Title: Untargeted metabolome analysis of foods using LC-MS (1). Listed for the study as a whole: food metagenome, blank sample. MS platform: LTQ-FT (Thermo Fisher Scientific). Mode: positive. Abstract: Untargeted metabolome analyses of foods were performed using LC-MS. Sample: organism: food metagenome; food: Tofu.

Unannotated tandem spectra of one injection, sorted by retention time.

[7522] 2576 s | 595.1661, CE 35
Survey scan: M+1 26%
181.109 21
287.146 999
353.295 25
433.024 20
449.117 724
535.066 23
559.260 40
572.293 82
576.995 51
580.458 21
584.698 23
585.788 40

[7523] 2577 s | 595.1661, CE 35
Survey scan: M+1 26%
206.182 117
207.135 186
255.242 603
287.210 435
288.083 999
289.096 262
309.347 131
333.161 243
391.369 105
399.221 92
405.267 102
416.749 243
432.090 287
435.208 119
448.958 235
450.134 903
451.244 191
457.379 145
472.426 145
487.740 172
515.544 231
526.638 111
561.006 165
563.521 121
572.648 403
578.553 345
579.414 192
585.160 129

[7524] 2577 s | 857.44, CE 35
243.008 79
377.809 74
439.325 471
484.367 152
488.933 82
552.382 636
581.586 118
584.680 130
638.554 91
652.185 102
702.045 356
702.667 346
703.452 83
732.732 142
736.433 76
757.441 884
760.339 94
762.456 123
769.771 94
770.783 146
780.483 213
784.971 89
787.184 136
798.928 201
813.315 99
831.445 749
837.532 999
847.680 116

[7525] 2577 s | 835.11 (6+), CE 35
799.034 22
801.168 22
801.939 186
876.164 70
879.044 32
879.714 999
890.638 21
902.310 457
916.489 195
935.686 23
939.323 285
958.524 34
961.964 234
963.037 30
964.368 31
986.790 20
1042.628 33
1098.694 37
1099.442 224
1882.531 25
1915.313 73
1970.463 48

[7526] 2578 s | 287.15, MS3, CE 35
111.039 97
121.050 33
132.985 172
137.061 290
160.649 74
164.947 247
169.080 124
213.154 368
215.166 150
231.074 133
241.192 999
258.128 127
259.098 107
269.300 250

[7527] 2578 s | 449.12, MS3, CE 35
287.064 999
323.167 25
329.219 216
353.264 344
365.568 37
383.165 212
395.037 116
413.360 365
431.241 947

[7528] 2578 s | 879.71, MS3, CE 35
421.078 229
455.121 147
518.479 243
521.394 44
568.256 96
583.230 118
595.278 87
626.833 78
734.300 69
784.970 169
787.495 105
796.459 367
800.276 148
826.795 999
834.471 324
842.473 40
844.708 891
851.446 40
853.468 477
857.621 639
865.497 383

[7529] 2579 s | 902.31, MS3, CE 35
293.453 72
310.309 64
523.604 54
535.109 36
722.475 113
741.562 49
825.351 209
826.993 80
828.894 186
845.236 179
865.698 99
876.217 41
879.320 324
879.922 999
891.550 231

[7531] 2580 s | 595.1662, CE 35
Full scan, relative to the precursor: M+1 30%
181.103 24
287.185 999
431.270 34
449.122 619
490.763 25
534.802 27
535.422 21
572.341 99
577.179 29
584.609 24

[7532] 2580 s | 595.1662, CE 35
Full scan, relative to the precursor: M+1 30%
206.983 102
255.061 565
287.132 739
288.121 999
289.255 180
449.118 518
450.095 719
451.064 240
456.344 148
457.311 338
467.035 106
515.735 128
517.928 206
526.637 439
527.326 270
535.226 230
536.213 95
541.421 165
563.497 145
572.776 983
577.937 100
578.927 135
579.571 163
584.919 278
585.762 187
586.611 101
590.125 235
590.948 188

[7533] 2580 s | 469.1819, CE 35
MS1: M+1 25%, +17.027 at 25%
325.225 50
349.261 67
415.245 59
433.184 307
451.165 999

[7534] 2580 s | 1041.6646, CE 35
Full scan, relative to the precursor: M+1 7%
585.448 43
611.472 45
642.341 63
657.697 220
677.335 27
686.419 36
699.846 44
713.714 215
736.148 50
748.479 34
766.158 60
770.650 33
803.452 30
812.938 109
821.319 262
854.408 28
857.617 45
873.463 157
878.027 999
878.759 270
879.603 45
898.759 438
921.259 201
981.872 43
982.594 90
983.417 123
1021.652 46
1024.662 24
